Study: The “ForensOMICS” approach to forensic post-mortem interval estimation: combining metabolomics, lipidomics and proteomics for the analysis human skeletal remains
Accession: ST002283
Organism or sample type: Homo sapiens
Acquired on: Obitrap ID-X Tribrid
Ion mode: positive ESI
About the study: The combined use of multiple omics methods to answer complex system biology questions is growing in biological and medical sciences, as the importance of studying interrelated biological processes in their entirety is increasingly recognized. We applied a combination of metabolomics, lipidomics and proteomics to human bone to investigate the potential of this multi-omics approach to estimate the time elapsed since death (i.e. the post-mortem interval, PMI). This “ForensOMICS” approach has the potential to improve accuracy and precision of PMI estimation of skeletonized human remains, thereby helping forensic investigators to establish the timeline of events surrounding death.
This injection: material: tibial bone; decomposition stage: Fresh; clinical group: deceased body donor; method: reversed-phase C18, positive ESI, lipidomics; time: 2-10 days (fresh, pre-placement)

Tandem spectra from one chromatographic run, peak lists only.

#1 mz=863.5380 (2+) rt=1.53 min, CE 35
143.082 12
155.082 17
169.134 10
171.077 13
173.453 20
173.463 100
177.113 18
188.103 8
221.139 16
226.119 13
251.646 8
254.114 10
309.155 8
815.059 8
818.121 9
830.924 8
831.923 10
1238.681 10

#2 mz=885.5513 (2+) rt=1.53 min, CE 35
155.082 12
169.097 7
169.134 11
171.077 11
173.457 100
173.467 26
174.075 7
177.113 14
221.139 11
225.804 7
226.119 13
241.040 7
392.525 7
408.258 7
846.450 8
853.435 8
876.955 9
1061.474 8

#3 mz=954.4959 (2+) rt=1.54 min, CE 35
155.082 8
171.077 9
173.456 54
173.465 46
226.120 8
242.114 6
242.151 9
268.130 7
303.914 5
312.126 5
387.184 5
650.850 5
703.691 5
922.959 6
936.507 6
954.502 100
1012.930 6
1316.389 7

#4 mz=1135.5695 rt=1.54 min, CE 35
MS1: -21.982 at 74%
127.087 11
129.103 9
143.082 17
155.082 13
171.077 15
240.133 9
268.130 12
310.700 10
348.169 9
356.758 9
369.140 8
433.711 10
434.103 8
477.081 8
827.156 9
1127.283 9
1128.927 9
1135.586 100

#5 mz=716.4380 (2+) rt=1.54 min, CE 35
128.071 14
129.102 11
133.086 100
171.077 12
173.454 29
173.464 82
177.113 31
226.119 12
227.016 11
239.150 16
241.217 21
283.176 24
284.126 12
287.151 11
353.220 13
371.229 12
503.308 34
906.511 12

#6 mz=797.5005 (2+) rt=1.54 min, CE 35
133.086 62
143.082 9
155.082 16
169.134 11
171.077 19
173.460 100
177.112 31
199.126 11
221.139 26
226.119 14
242.114 12
251.666 10
353.217 14
703.351 12
703.852 9
765.393 9
1004.622 9
1224.755 10

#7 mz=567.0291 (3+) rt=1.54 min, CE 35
155.100 14
173.456 100
173.466 56
175.097 13
177.113 69
199.126 31
221.139 62
231.629 14
243.151 13
260.074 11
265.165 19
283.177 12
292.158 11
481.946 13
517.665 12
698.383 12
794.244 12
1167.194 13

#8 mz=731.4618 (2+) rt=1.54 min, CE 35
127.087 10
129.102 10
131.070 7
133.086 100
134.090 7
155.082 12
155.099 8
173.453 8
173.462 52
177.113 47
199.126 11
221.139 18
229.652 9
283.177 8
309.191 9
353.217 8
371.230 8
731.460 8

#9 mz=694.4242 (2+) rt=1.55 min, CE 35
127.087 20
133.086 100
137.061 12
147.350 20
147.361 28
155.082 21
169.134 21
171.076 21
173.462 63
177.113 26
221.139 18
226.120 13
283.176 26
327.204 23
375.204 15
419.229 16
838.454 14
1034.587 14

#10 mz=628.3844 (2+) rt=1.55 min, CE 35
133.086 100
173.462 60
175.097 9
177.113 33
195.123 9
221.139 10
239.150 12
241.217 27
243.123 9
283.176 23
287.149 8
327.202 13
331.175 7
371.229 15
415.255 59
611.355 9
611.436 14
611.479 10

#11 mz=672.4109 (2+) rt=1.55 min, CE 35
127.087 9
133.086 100
155.082 10
169.134 11
173.453 14
173.461 93
177.112 37
198.125 8
221.139 8
239.149 9
241.216 19
283.176 15
327.202 15
375.202 8
408.742 8
459.282 36
522.236 7
655.464 12

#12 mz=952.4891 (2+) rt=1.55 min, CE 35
155.082 9
171.077 16
173.457 82
173.466 24
177.113 7
212.139 8
242.151 15
247.707 7
266.592 7
457.933 7
889.132 7
899.649 8
920.464 9
934.984 9
952.497 100
1488.382 7
1495.775 8
1779.863 7

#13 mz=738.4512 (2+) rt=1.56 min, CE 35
127.087 23
129.103 27
133.086 100
147.343 22
147.352 27
147.363 22
147.374 16
155.082 29
169.134 16
171.077 34
173.462 97
177.112 23
239.148 15
242.151 16
254.152 15
327.203 17
504.313 17
935.502 16

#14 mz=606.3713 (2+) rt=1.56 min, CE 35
111.044 13
127.087 12
133.086 100
155.070 13
173.458 94
175.097 12
177.113 39
195.123 19
239.150 26
243.123 12
283.176 16
327.202 11
331.175 11
371.230 11
375.202 11
500.763 10
589.345 14
778.821 11

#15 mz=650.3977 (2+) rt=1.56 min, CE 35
127.087 13
129.102 12
133.086 100
155.071 14
155.082 12
171.077 12
173.456 95
173.465 67
177.112 33
195.123 13
199.097 11
239.149 14
283.176 11
287.150 13
327.202 11
331.176 18
371.229 19
487.800 11

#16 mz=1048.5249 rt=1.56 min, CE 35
105.912 30
120.081 35
127.087 59
128.071 50
133.086 86
155.082 100
157.098 44
164.855 44
171.077 94
177.113 49
226.119 65
242.114 45
268.129 68
283.142 44
424.222 62
638.660 54
983.105 59

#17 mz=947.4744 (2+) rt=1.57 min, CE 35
155.082 16
171.077 11
173.454 38
173.464 84
266.889 8
275.807 9
332.204 8
332.851 9
437.931 8
457.621 10
505.282 11
555.145 9
630.084 10
938.995 9
941.469 11
947.481 100
1320.631 9
1344.252 9

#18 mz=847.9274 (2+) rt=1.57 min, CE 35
155.082 12
169.134 12
171.077 15
173.460 94
226.119 11
242.150 7
268.130 8
396.189 7
801.468 7
815.936 9
834.493 7
838.943 9
847.933 100
1048.546 7
1092.565 11
1182.217 7
1253.330 7
1374.057 7

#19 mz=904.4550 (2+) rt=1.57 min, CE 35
171.077 13
172.109 9
173.454 34
173.463 100
226.119 12
242.150 16
256.129 9
268.130 13
284.127 12
348.269 8
348.412 9
360.182 10
723.641 11
886.438 9
887.669 18
968.886 9
1125.618 9
1436.099 9

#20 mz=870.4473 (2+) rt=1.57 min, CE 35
155.082 9
171.077 12
173.456 68
173.465 54
226.119 13
242.114 8
285.158 8
336.335 7
448.606 7
602.250 8
656.319 10
774.156 7
785.897 8
836.441 8
870.455 100
989.610 8
1074.574 10
1138.572 12

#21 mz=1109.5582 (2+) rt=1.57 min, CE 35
171.077 7
173.461 38
174.813 5
192.413 5
201.285 5
205.327 5
241.734 5
268.130 7
325.154 6
529.866 7
689.373 6
856.668 6
1045.510 9
1103.539 6
1109.563 100
1925.586 8

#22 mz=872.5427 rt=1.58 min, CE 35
96.053 34
98.059 44
104.005 45
127.087 75
133.086 91
141.944 56
143.082 90
155.082 84
161.048 67
214.902 85
459.485 74
471.386 84
474.534 82
690.435 100
785.363 90

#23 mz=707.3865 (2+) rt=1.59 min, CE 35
127.087 22
128.071 11
129.103 26
155.082 27
169.134 24
171.077 12
173.459 82
197.129 14
226.119 16
227.104 11
242.151 11
254.114 10
254.151 11
268.129 10
296.126 10
341.183 11
643.286 10
707.384 100

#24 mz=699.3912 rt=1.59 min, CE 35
84.045 33
86.061 100
86.097 47
120.082 48
127.088 62
128.072 67
129.103 61
141.103 40
143.082 43
153.103 31
155.083 64
169.135 35
171.078 65
197.130 45
226.122 35
248.900 37
270.149 31
554.268 32

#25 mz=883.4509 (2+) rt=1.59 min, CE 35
155.082 9
171.077 10
173.457 28
173.466 7
226.119 7
238.119 4
242.150 6
268.129 6
284.125 5
296.126 5
325.152 5
818.424 5
819.440 6
864.392 5
865.438 5
874.467 4
883.442 100
1251.612 5

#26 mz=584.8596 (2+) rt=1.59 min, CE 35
127.087 14
133.086 100
147.340 11
147.350 14
147.359 25
173.462 60
177.113 31
195.124 12
241.217 12
287.150 15
327.203 11
367.198 11
371.230 74
385.209 14
424.185 12
567.407 13
567.451 13
693.844 11

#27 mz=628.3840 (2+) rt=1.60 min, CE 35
129.103 14
133.086 80
155.083 12
173.454 43
173.464 100
177.112 20
241.217 17
283.176 24
287.400 14
296.059 12
342.743 14
345.020 12
375.204 13
415.256 48
522.753 13
572.828 13
644.513 12
879.611 15

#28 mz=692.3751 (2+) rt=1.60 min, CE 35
127.087 13
129.103 7
133.086 17
155.070 7
155.082 20
171.077 9
173.455 28
173.465 30
226.119 10
268.129 7
283.140 8
296.124 8
339.204 9
351.167 7
479.224 7
675.381 48
692.374 100
1073.564 7

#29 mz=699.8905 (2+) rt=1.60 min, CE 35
127.087 11
128.071 12
129.102 23
155.082 17
163.609 8
169.097 10
169.134 9
171.077 13
173.454 45
173.464 100
183.077 10
197.792 9
199.072 8
225.983 10
268.129 12
307.178 11
629.333 12
707.705 13

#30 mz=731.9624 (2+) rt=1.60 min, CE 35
129.102 8
133.086 29
171.077 7
172.732 7
173.460 100
177.113 22
221.139 13
242.151 7
268.131 10
290.994 8
322.725 7
331.571 7
343.130 7
388.731 8
467.784 8
547.336 8
706.802 8
722.885 11

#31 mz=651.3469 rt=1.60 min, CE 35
86.060 31
89.060 62
90.897 28
127.087 81
129.102 33
133.086 56
155.082 35
169.134 31
171.077 34
191.860 28
199.071 31
236.857 26
353.423 28
509.583 31
550.972 31
567.662 27
603.625 29
651.356 100

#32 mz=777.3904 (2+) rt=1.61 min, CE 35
133.086 18
155.082 14
169.134 18
171.077 12
173.461 100
226.119 17
242.150 14
254.114 12
254.150 9
256.131 12
268.130 11
283.141 9
507.257 13
708.372 12
725.506 10
760.382 10
870.488 9
993.200 9

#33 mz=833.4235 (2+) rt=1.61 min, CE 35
147.343 7
147.353 18
147.363 14
147.372 11
155.082 12
169.134 12
171.077 10
173.456 34
173.466 12
200.330 7
242.115 12
255.147 8
268.130 10
284.125 8
293.597 7
295.179 8
738.417 7
833.415 100

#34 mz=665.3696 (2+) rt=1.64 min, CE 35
127.087 7
128.071 7
129.103 6
133.086 7
155.082 8
173.463 13
226.120 7
242.151 5
255.135 4
268.131 7
284.126 4
312.157 7
326.137 4
339.205 9
340.208 7
466.233 7
537.275 6
665.376 100

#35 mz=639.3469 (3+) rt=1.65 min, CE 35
155.082 30
169.134 20
173.459 100
213.087 17
226.119 38
226.155 20
242.151 39
254.114 16
282.108 15
284.125 29
285.156 15
326.135 24
341.147 15
424.219 19
494.224 16
575.281 23
621.336 18
636.453 16

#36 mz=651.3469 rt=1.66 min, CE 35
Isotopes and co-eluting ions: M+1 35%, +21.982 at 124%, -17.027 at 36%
86.096 41
89.060 70
127.087 97
128.071 68
129.102 100
133.086 41
155.082 75
169.134 64
171.077 45
211.110 46
226.119 64
228.135 47
296.161 68
310.141 40
339.203 44
360.372 39
369.776 39
646.239 38

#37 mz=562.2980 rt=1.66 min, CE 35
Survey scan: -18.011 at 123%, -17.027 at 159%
86.060 8
87.044 11
89.060 8
127.087 9
128.071 5
129.102 6
133.086 8
171.077 5
226.119 5
376.200 5
429.871 4
463.231 5
471.259 4
491.227 6
493.242 6
506.237 5
532.287 7
562.297 100

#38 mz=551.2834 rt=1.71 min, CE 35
72.958 19
100.087 29
128.071 38
129.102 28
133.942 19
139.946 19
140.051 17
145.069 18
310.140 21
349.125 19
487.269 25
515.282 19
551.286 100

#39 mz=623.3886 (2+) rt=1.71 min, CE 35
121.065 35
128.070 13
133.086 40
147.081 10
149.096 12
173.462 100
177.112 21
178.307 10
196.727 9
197.097 9
211.003 10
221.139 13
253.119 9
269.154 14
301.597 10
423.839 10
549.169 11
1234.729 11

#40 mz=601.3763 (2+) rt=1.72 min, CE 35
121.065 61
133.086 100
147.345 19
147.354 47
147.364 33
147.375 19
173.456 78
173.466 31
175.097 17
177.112 29
221.140 18
269.154 40
296.353 18
350.738 17
946.597 16
977.000 16
1018.906 16
1080.652 41

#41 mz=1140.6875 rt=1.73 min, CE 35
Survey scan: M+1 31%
121.065 67
133.086 60
142.185 20
177.113 24
206.135 22
269.155 36
680.009 26
859.621 28
1133.118 32
1140.677 100

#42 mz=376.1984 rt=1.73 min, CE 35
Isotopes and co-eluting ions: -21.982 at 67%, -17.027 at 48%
63.003 2
70.065 6
72.081 3
107.071 3
112.139 2
120.081 5
121.065 3
151.084 2
220.106 5
277.128 7
279.116 3
305.122 3
358.186 3
376.198 100

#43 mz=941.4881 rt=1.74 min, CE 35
108.945 1
120.850 1
122.064 1
479.279 1
551.281 1
608.642 1
631.021 1
666.820 1
690.629 1
723.796 1
941.489 100

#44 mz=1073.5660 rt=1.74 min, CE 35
103.916 1
108.933 1
123.977 1
149.897 2
228.864 2
257.730 2
290.184 2
296.917 2
437.299 2
556.707 2
636.742 2
772.495 3
955.765 2
984.405 2
1001.264 2
1073.570 100

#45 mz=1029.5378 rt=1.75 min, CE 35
104.053 1
110.123 1
127.063 1
134.084 1
138.123 1
168.807 1
169.168 2
226.857 1
322.650 1
400.846 2
477.803 2
600.786 2
693.082 2
739.725 2
1029.541 100

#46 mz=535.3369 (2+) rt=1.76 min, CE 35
105.070 100
121.065 37
131.071 5
133.086 44
147.081 7
165.091 7
173.458 27
175.097 6
177.112 17
186.008 4
191.107 4
221.139 10
225.128 12
269.154 17
353.218 5
652.411 5
679.410 5
948.575 33

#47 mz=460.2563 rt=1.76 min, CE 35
70.065 33
72.081 19
79.056 10
86.097 20
89.060 12
103.076 16
105.070 16
120.081 22
128.071 27
129.102 22
133.087 9
200.140 18
202.978 9
238.815 9
304.126 11
349.356 9
422.374 10
460.256 100

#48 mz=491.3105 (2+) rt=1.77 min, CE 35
105.070 100
121.065 28
133.086 31
147.081 7
165.091 8
173.456 18
173.465 13
177.112 13
209.118 3
221.139 5
223.112 4
249.259 3
269.154 10
272.174 3
591.362 5
843.497 11
860.523 25
861.534 6

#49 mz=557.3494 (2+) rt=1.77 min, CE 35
105.070 100
121.065 31
133.086 50
147.081 7
165.091 7
173.462 59
177.113 29
209.117 8
225.128 7
252.382 7
269.154 22
371.228 11
372.232 12
395.415 7
614.128 8
767.466 7
877.447 7
992.597 19

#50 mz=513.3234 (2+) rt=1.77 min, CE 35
105.070 100
106.073 5
121.065 35
131.086 7
133.086 40
147.081 7
165.092 8
173.460 33
177.112 20
225.128 5
269.154 13
327.202 8
328.206 8
496.395 10
635.387 6
679.404 5
887.520 9
904.547 27

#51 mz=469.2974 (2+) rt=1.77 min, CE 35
105.070 100
121.065 32
133.086 32
147.081 12
147.355 11
147.364 7
147.374 5
165.091 7
173.459 27
177.112 13
225.128 5
269.155 7
283.176 10
284.180 6
452.368 8
547.331 5
799.468 9
816.496 19

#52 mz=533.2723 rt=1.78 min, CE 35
89.060 14
120.081 6
133.086 7
148.076 6
153.029 4
180.094 4
225.157 4
268.865 4
284.125 6
298.042 5
341.086 4
377.181 5
396.399 4
434.236 5
462.193 4
533.271 100

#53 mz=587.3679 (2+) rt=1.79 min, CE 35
121.065 16
131.086 8
133.086 40
147.081 23
173.462 35
177.112 19
221.139 9
225.128 34
243.152 6
251.144 5
269.154 8
373.218 10
635.388 5
931.548 5
948.576 15
1035.608 20
1052.639 100
1053.641 13

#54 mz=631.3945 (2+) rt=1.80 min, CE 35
121.065 25
131.086 10
133.086 59
147.081 32
173.458 67
173.467 15
177.112 31
199.126 12
221.139 15
225.128 45
227.201 33
251.143 9
373.218 11
1024.616 10
1036.626 9
1123.666 15
1140.692 100
1141.689 16

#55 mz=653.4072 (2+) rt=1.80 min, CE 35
121.065 32
131.086 14
133.086 78
147.081 31
173.454 17
173.463 56
177.113 38
199.126 15
221.139 24
223.113 9
225.128 65
227.201 79
269.154 20
373.218 28
964.584 9
1080.657 17
1184.716 100
1185.716 18

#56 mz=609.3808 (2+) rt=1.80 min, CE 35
121.065 21
131.086 12
133.086 52
147.081 29
147.356 12
147.366 7
149.096 7
173.462 26
177.113 25
221.139 11
225.128 40
227.201 14
269.154 18
373.218 18
992.601 18
1079.638 20
1096.664 100
1097.666 17

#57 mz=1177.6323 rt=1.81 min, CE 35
130.851 2
132.978 2
163.993 2
168.928 2
176.988 2
353.332 2
431.235 2
459.791 2
523.518 2
699.911 2
889.456 3
1177.629 100

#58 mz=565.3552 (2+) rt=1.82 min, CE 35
106.073 10
121.065 27
131.086 11
133.086 51
147.081 23
149.096 7
173.459 75
175.097 7
177.113 16
221.139 8
225.128 37
227.201 7
269.154 11
373.218 15
904.547 14
991.583 14
1008.612 100
1009.616 20

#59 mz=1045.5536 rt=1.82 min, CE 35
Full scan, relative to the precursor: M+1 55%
105.051 1
107.103 1
118.850 1
180.872 2
218.909 2
220.241 2
279.805 2
481.148 2
630.289 2
994.209 2
1045.551 100

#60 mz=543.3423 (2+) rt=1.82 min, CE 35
105.070 100
106.073 3
121.065 7
131.071 2
131.086 3
133.086 12
147.081 7
149.096 2
173.457 6
173.466 3
177.112 7
221.139 3
225.128 9
269.154 4
860.523 5
947.560 7
964.586 38
965.589 6
